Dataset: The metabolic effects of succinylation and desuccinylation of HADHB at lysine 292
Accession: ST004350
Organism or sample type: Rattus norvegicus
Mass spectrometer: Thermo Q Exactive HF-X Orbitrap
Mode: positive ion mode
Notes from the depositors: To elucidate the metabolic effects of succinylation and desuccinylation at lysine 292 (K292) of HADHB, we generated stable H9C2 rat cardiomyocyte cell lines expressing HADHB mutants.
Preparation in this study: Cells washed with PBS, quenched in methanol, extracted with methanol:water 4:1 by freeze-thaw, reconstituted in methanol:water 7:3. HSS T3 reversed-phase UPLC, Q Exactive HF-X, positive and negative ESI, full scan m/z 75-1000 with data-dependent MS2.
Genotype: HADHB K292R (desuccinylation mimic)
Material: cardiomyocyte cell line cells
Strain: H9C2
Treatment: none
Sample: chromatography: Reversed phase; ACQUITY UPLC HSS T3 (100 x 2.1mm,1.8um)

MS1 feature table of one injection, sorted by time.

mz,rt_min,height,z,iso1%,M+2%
710.3724,3.61,8.5e5,-,-,-
83.0551,3.61,7.8e5,-,-,-
239.0895,3.61,5.1e5,-,-,-
672.7708,3.62,1.7e6,-,-,-
658.0653,3.62,1.5e6,-,-,-
272.1319,3.62,1.0e6,-,-,-
624.7044,3.62,9.3e5,-,-,-
709.0438,3.62,9.2e5,3,194,-
659.5624,3.62,7.5e5,-,-,-
398.7267,3.62,7.2e5,-,-,-
424.8255,3.62,6.3e5,-,-,-
123.0810,3.63,6.9e6,1,9,-
655.3774,3.63,1.9e6,2,69,-
672.3662,3.63,9.7e5,-,-,-
641.5470,3.63,6.9e5,2,76,-
257.1028,3.63,6.8e5,-,-,-
427.8990,3.65,3.0e6,3,71,-
588.1494,3.65,1.5e6,-,-,-
672.9730,3.65,1.1e6,-,-,-
533.0529,3.65,1.1e6,-,-,-
746.8625,3.65,9.9e5,-,-,-
624.9062,3.65,9.5e5,-,-,-
622.8307,3.65,7.8e5,2,97,-
672.5719,3.66,1.8e6,-,-,-
641.7999,3.66,9.4e5,-,-,-
587.9810,3.66,9.3e5,3,132,-
690.4660,3.66,9.1e5,-,-,-
109.1015,3.67,4.3e6,-,-,-
436.1741,3.67,1.2e6,-,-,-
375.2133,3.67,1.0e6,-,-,-
145.1222,3.67,1.0e6,-,-,-
127.1118,3.68,1.8e6,-,-,-
537.9763,3.68,1.6e6,3,90,-
523.3000,3.68,8.1e5,3,92,-
690.3390,3.68,7.4e5,-,-,-
613.7455,3.68,5.9e5,-,-,-
319.1326,3.68,5.8e5,-,-,-
224.0923,3.68,5.4e5,-,-,-
809.6248,3.70,3.4e6,-,-,-
809.0259,3.70,2.5e6,1,34,-
